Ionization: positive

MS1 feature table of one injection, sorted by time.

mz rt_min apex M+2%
102.132 15.03 1.0e1 -
692.706 15.03 1.1e1 -
580.198 15.03 1.1e1 -
582.229 15.03 9.1e0 -
101.510 15.04 2.7e1 -
543.213 15.04 1.9e1 -
535.516 15.04 1.6e1 -
577.553 15.04 1.2e1 -
224.991 15.04 1.0e1 -
715.207 15.04 1.0e1 -
187.994 15.04 1.0e1 -
146.980 15.05 1.9e1 -
467.293 15.05 1.6e1 -
508.495 15.06 2.4e1 -
632.610 15.06 2.0e1 -
639.144 15.06 1.2e1 -
149.025 15.06 9.1e0 -
158.964 15.07 1.2e1 -
453.789 15.08 3.3e1 -
522.501 15.08 2.5e1 -
579.563 15.08 1.8e1 -
602.562 15.08 1.8e1 -
607.603 15.08 1.6e1 -
700.660 15.08 1.1e1 -
612.530 15.08 9.8e0 -
142.993 15.09 3.9e1 -
580.587 15.09 3.2e1 -
558.513 15.09 1.9e1 -
570.470 15.09 1.9e1 -
623.635 15.09 1.7e1 -
102.509 15.09 1.5e1 -
413.322 15.09 1.2e1 -
201.981 15.09 1.1e1 -
449.276 15.09 1.0e1 -
496.486 15.09 2.8e1 -
467.286 15.09 2.6e1 -
605.593 15.09 1.2e1 -
247.877 15.09 1.1e1 -
470.478 15.09 1.1e1 -
658.626 15.10 1.8e1 -
492.453 15.10 1.5e1 -
678.705 15.10 1.5e1 -
183.965 15.10 9.7e0 -
102.128 15.10 9.2e0 -
142.996 15.11 3.7e1 -
564.556 15.11 2.7e1 -
590.565 15.11 2.6e1 -
494.474 15.11 2.3e1 -
567.575 15.11 1.5e1 -
185.995 15.11 1.4e1 -
640.571 15.11 1.2e1 -
111.280 15.11 1.1e1 -
498.510 15.12 1.7e1 -
634.633 15.13 2.7e1 -
137.969 15.13 1.5e1 -
521.498 15.13 1.5e1 -
445.322 15.13 1.1e1 -
520.495 15.14 2.6e1 -
554.569 15.14 2.6e1 -
610.635 15.14 2.3e1 -
241.888 15.14 2.0e1 -
494.811 15.14 1.9e1 -
539.538 15.14 1.7e1 -
614.576 15.14 1.6e1 -
478.444 15.14 1.2e1 -
223.993 15.14 4.5e1 -
634.623 15.14 3.1e1 -
480.458 15.14 1.8e1 -
429.318 15.14 1.3e1 -
526.535 15.15 2.5e1 -
512.529 15.15 2.3e1 -
575.542 15.15 1.6e1 -
124.966 15.15 1.3e1 -
117.965 15.16 3.0e1 -
141.959 15.16 2.7e1 -
549.513 15.16 1.8e1 -
542.573 15.16 1.5e1 -
645.608 15.16 1.4e1 -
684.654 15.16 1.1e1 -
519.483 15.16 9.1e0 -
510.511 15.17 3.8e1 -
560.518 15.17 2.9e1 -
256.916 15.17 2.8e1 -
286.915 15.17 2.2e1 -
505.258 15.17 2.2e1 -
676.666 15.17 1.7e1 -
523.500 15.17 1.6e1 -
183.971 15.17 1.4e1 -
246.885 15.17 1.2e1 -
101.509 15.18 4.5e1 -
574.537 15.18 3.3e1 -
620.620 15.18 2.6e1 -
314.279 15.18 2.0e1 -
468.290 15.18 1.1e1 -
607.605 15.19 2.0e1 -
660.649 15.19 1.7e1 -
633.617 15.19 1.6e1 -
111.279 15.19 1.2e1 -
245.887 15.20 4.9e1 -
284.915 15.20 4.9e1 -
223.992 15.20 4.4e1 -
580.588 15.20 3.5e1 -
541.206 15.20 3.4e1 -
652.655 15.20 1.7e1 -
660.627 15.20 1.6e1 -
440.380 15.20 9.1e0 -
102.090 15.20 9.1e0 -
522.505 15.20 4.4e1 -
538.538 15.20 3.5e1 -
572.504 15.20 2.4e1 -
156.997 15.20 1.7e1 -
661.647 15.20 1.3e1 -
383.222 15.20 1.0e1 -
145.959 15.21 4.8e1 -
534.504 15.21 3.8e1 -
548.515 15.21 3.4e1 -
138.983 15.21 3.2e1 -
630.602 15.21 2.9e1 -
518.475 15.21 2.5e1 -
642.605 15.21 2.2e1 -
551.540 15.21 1.9e1 -
537.517 15.21 1.7e1 -
672.647 15.21 1.4e1 -
381.216 15.21 1.2e1 -
201.982 15.21 1.1e1 -
618.608 15.22 3.2e1 -
114.018 15.22 2.9e1 -
622.636 15.22 2.7e1 -
592.579 15.22 2.6e1 -
113.968 15.22 2.4e1 -
113.520 15.22 1.8e1 -
549.536 15.22 1.6e1 -
124.969 15.22 1.6e1 -
666.686 15.22 1.5e1 -
401.288 15.22 1.5e1 -
224.996 15.22 1.2e1 -
207.019 15.22 1.0e1 -
165.995 15.23 4.3e1 -
509.497 15.23 1.8e1 -
286.907 15.23 1.8e1 -
575.529 15.23 1.8e1 -
631.585 15.23 1.3e1 -
927.257 15.23 1.2e1 -
589.554 15.23 1.2e1 -
556.449 15.23 1.0e1 -
188.984 15.23 1.0e1 -
653.704 15.23 8.1e0 -
564.552 15.24 3.3e1 -
563.547 15.24 2.2e1 -
678.695 15.24 1.7e1 -
215.888 15.24 1.0e1 -
534.509 15.25 3.1e1 -
620.627 15.25 2.7e1 -
182.195 15.25 2.1e1 -
688.679 15.25 1.7e1 -
570.483 15.25 1.7e1 -
541.553 15.25 1.5e1 -
103.957 15.25 1.3e1 -
117.963 15.25 2.4e1 -
646.622 15.25 2.2e1 -
498.503 15.25 2.0e1 -
556.565 15.25 1.8e1 -
369.299 15.25 1.7e1 -
137.970 15.25 1.5e1 -
453.793 15.26 3.1e1 -
484.487 15.26 2.1e1 -
482.481 15.26 2.1e1 -
593.593 15.26 1.8e1 -
511.515 15.26 1.6e1 -
363.315 15.26 1.0e1 -
620.620 15.27 3.8e1 -
588.550 15.27 2.7e1 -
532.487 15.27 2.1e1 -
591.572 15.27 2.0e1 -
692.710 15.27 2.0e1 -
575.538 15.27 2.0e1 -
546.496 15.27 2.0e1 -
619.594 15.27 1.5e1 -
102.132 15.27 1.4e1 -
125.972 15.27 1.2e1 -
124.964 15.27 1.1e1 -
550.540 15.28 4.3e1 -
536.521 15.28 4.3e1 -
223.996 15.28 4.0e1 -
582.602 15.28 2.4e1 -
616.583 15.28 2.3e1 -
523.514 15.28 1.7e1 -
102.509 15.28 1.7e1 -
413.282 15.28 1.3e1 -
507.475 15.28 1.1e1 -
338.348 15.29 3.1e1 -
664.675 15.29 3.0e1 -
560.517 15.29 3.0e1 -
633.617 15.29 1.9e1 -
101.969 15.29 1.6e1 -
183.973 15.29 1.1e1 -
564.562 15.30 3.5e1 -
638.660 15.30 2.8e1 -
100.962 15.30 2.4e1 -
611.642 15.30 1.9e1 -
112.092 15.30 1.4e1 -
521.489 15.30 1.4e1 -
604.579 15.31 3.6e1 -
110.020 15.31 3.4e1 -
508.490 15.31 2.9e1 -
644.614 15.31 2.4e1 -
584.211 15.31 2.1e1 -
506.477 15.31 1.9e1 -
492.463 15.31 1.8e1 -
443.326 15.31 1.2e1 -
702.711 15.31 1.2e1 -
131.538 15.31 1.2e1 -
554.183 15.31 4.9e1 -
569.198 15.31 4.4e1 -
607.606 15.31 2.3e1 -
494.473 15.31 2.1e1 -
631.596 15.31 1.6e1 -
142.994 15.32 4.5e1 -
579.578 15.32 3.2e1 -
634.635 15.32 2.8e1 -
519.141 15.32 2.7e1 -
583.212 15.32 2.6e1 -
594.293 15.32 2.6e1 -
715.208 15.32 1.7e1 -
705.686 15.32 1.3e1 -
101.011 15.33 3.9e1 -
532.487 15.33 2.1e1 -
565.552 15.33 2.0e1 -
670.615 15.33 1.8e1 -
158.962 15.33 1.8e1 -
666.691 15.33 1.6e1 -
504.461 15.33 1.0e1 -
666.587 15.33 9.2e0 -
562.540 15.34 4.1e1 -
636.644 15.34 3.1e1 -
508.498 15.34 2.7e1 -
637.641 15.34 2.3e1 -
714.691 15.34 1.8e1 -
167.995 15.34 1.8e1 -
590.572 15.35 3.6e1 -
453.785 15.35 3.2e1 -
596.620 15.35 2.4e1 -
495.470 15.35 1.2e1 -
648.652 15.36 3.1e1 -
574.544 15.36 2.9e1 -
593.595 15.36 2.6e1 -
103.960 15.36 1.9e1 -
548.522 15.36 3.8e1 -
622.625 15.36 3.4e1 -
646.635 15.36 2.8e1 -
537.525 15.36 2.2e1 -
678.689 15.36 2.2e1 -
700.676 15.36 1.8e1 -
611.626 15.36 1.4e1 -
680.712 15.36 1.2e1 -
449.263 15.36 1.1e1 -
592.576 15.37 4.7e1 -
634.622 15.37 3.1e1 -
146.985 15.37 2.9e1 -
600.561 15.37 2.8e1 -
498.505 15.37 2.3e1 -
551.538 15.37 2.3e1 -
511.503 15.37 2.0e1 -
542.574 15.37 1.9e1 -
686.671 15.37 1.8e1 -
656.629 15.37 1.8e1 -
140.964 15.37 1.2e1 -
125.974 15.37 1.2e1 -
336.331 15.37 8.1e0 -
524.521 15.38 4.6e1 -
138.985 15.38 3.4e1 -
609.609 15.38 2.5e1 -
674.665 15.38 2.1e1 -
575.543 15.38 1.9e1 -
518.471 15.38 1.8e1 -
256.923 15.38 1.6e1 -
450.386 15.38 1.3e1 -
492.449 15.38 1.3e1 -
544.508 15.38 1.2e1 -
172.990 15.38 1.2e1 -
102.094 15.38 9.2e0 -
341.906 15.38 8.1e0 -
507.277 15.39 4.7e1 -
554.571 15.39 3.7e1 -
660.650 15.39 2.9e1 -
646.622 15.39 2.7e1 -
624.653 15.39 2.7e1 -
644.608 15.39 2.6e1 -
549.519 15.39 1.9e1 -
188.983 15.39 1.1e1 -
186.988 15.40 4.8e1 -
576.558 15.40 4.3e1 -
580.586 15.40 4.2e1 -
632.621 15.40 3.6e1 -
602.571 15.40 2.7e1 -
652.685 15.40 2.5e1 -
338.351 15.40 2.4e1 -
534.508 15.41 3.6e1 -
648.641 15.41 3.2e1 -
630.605 15.41 2.8e1 -
577.553 15.41 2.2e1 -
553.557 15.41 2.0e1 -
478.430 15.41 1.4e1 -
520.500 15.42 3.3e1 -
650.660 15.42 3.1e1 -
560.527 15.42 2.5e1 -
522.511 15.42 4.3e1 -
568.584 15.42 3.7e1 -
662.664 15.42 2.7e1 -
541.214 15.42 1.4e1 -
599.516 15.42 1.1e1 -
223.992 15.43 4.3e1 -
537.515 15.43 2.4e1 -
637.658 15.43 2.1e1 -
494.806 15.43 1.8e1 -
657.617 15.43 1.2e1 -
483.477 15.43 1.2e1 -
671.627 15.43 1.1e1 -
664.667 15.44 3.1e1 -
539.537 15.44 2.6e1 -
525.530 15.44 2.1e1 -
548.527 15.45 4.8e1 -
658.628 15.45 2.8e1 -
637.645 15.45 2.2e1 -
587.539 15.45 1.9e1 -
241.888 15.45 1.7e1 -
673.654 15.45 1.4e1 -
140.959 15.45 1.3e1 -
369.299 15.45 1.2e1 -
335.291 15.45 1.2e1 -
105.957 15.45 1.0e1 -
576.552 15.46 4.4e1 -
609.619 15.46 3.1e1 -
579.566 15.46 2.3e1 -
619.612 15.46 2.2e1 -
605.575 15.46 2.2e1 -
570.596 15.46 2.0e1 -
313.911 15.46 1.8e1 -
466.432 15.46 1.6e1 -
698.657 15.46 1.5e1 -
187.992 15.46 1.2e1 -
443.336 15.46 1.1e1 -
550.541 15.47 4.9e1 -
540.553 15.47 4.9e1 -
186.983 15.47 4.6e1 -
610.631 15.47 3.7e1 -
601.543 15.47 1.9e1 -
594.600 15.47 4.5e1 -
614.575 15.47 2.1e1 -
561.514 15.47 1.8e1 -
571.485 15.47 1.6e1 -
679.702 15.47 1.3e1 -
357.264 15.47 1.3e1 -
606.598 15.48 4.9e1 -
284.920 15.48 3.4e1 -
565.556 15.48 3.0e1 -
114.016 15.48 2.4e1 -
567.574 15.48 2.3e1 -
615.569 15.48 1.9e1 -
182.190 15.48 1.6e1 -
626.659 15.48 1.6e1 -
687.646 15.48 1.3e1 -
580.581 15.49 4.9e1 -
618.595 15.49 3.4e1 -
662.653 15.49 2.9e1 -
167.986 15.49 1.3e1 -
928.237 15.49 1.1e1 -
165.993 15.50 3.2e1 -
532.491 15.50 2.6e1 -
649.637 15.50 2.5e1 -
661.648 15.50 2.0e1 -
508.275 15.50 1.6e1 -
497.493 15.50 1.4e1 -
137.966 15.50 1.3e1 -
172.994 15.50 1.0e1 -
422.374 15.50 1.0e1 -
102.079 15.50 9.1e0 -
531.393 15.50 8.1e0 -
538.544 15.51 5.0e1 -
592.584 15.51 4.4e1 -
574.550 15.51 3.4e1 -
453.794 15.51 2.3e1 -
586.531 15.51 2.1e1 -
617.585 15.51 2.0e1 -
715.196 15.51 1.8e1 -
136.026 15.51 1.4e1 -
528.442 15.51 8.2e0 -
186.989 15.52 4.1e1 -
575.530 15.52 2.3e1 -
609.612 15.52 1.9e1 -
113.520 15.52 1.2e1 -
313.278 15.53 4.4e1 -
223.996 15.53 4.4e1 -
560.518 15.53 3.9e1 -
510.511 15.53 3.5e1 -
584.615 15.53 2.5e1 -
563.542 15.53 2.4e1 -
523.510 15.53 2.2e1 -
659.624 15.53 2.1e1 -
715.204 15.53 1.9e1 -
